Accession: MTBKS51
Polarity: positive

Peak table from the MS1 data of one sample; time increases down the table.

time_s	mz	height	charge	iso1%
735	401.293	4.4e1	-	-
735	467.359	3.7e1	-	-
736	485.388	5.1e1	-	-
736	158.005	8.5e1	-	-
736	141.961	5.4e1	-	-
736	423.340	4.8e1	-	-
737	335.281	6.3e1	-	-
737	424.359	3.7e1	-	-
737	130.968	3.6e1	-	-
737	223.991	3.0e1	-	-
738	335.285	8.0e1	-	-
738	186.969	6.6e1	-	-
738	366.324	6.8e1	-	-
738	379.310	6.0e1	-	-
738	349.306	2.9e1	-	-
740	182.971	5.9e1	-	-
740	380.335	4.7e1	-	-
740	542.436	3.3e1	-	-
741	149.025	8.8e1	-	-
741	556.450	3.2e1	-	-
742	154.983	4.4e1	-	-
742	600.470	3.1e1	-	-
743	366.329	4.4e1	-	-
743	279.165	3.5e1	-	-
744	380.339	3.4e1	-	-
744	153.956	3.0e1	-	-
744	141.964	6.7e1	-	-
745	205.090	2.9e1	-	-
746	101.072	4.1e1	-	-
746	140.997	3.4e1	-	-
746	410.354	5.2e1	-	-
747	279.160	3.9e1	-	-
747	410.348	3.7e1	-	-
747	141.986	3.4e1	-	-
749	139.989	7.1e1	-	-
749	141.000	3.0e1	-	-
750	454.382	4.3e1	-	-
750	279.165	4.5e1	-	-
750	379.307	3.2e1	-	-
751	149.957	5.8e1	-	-
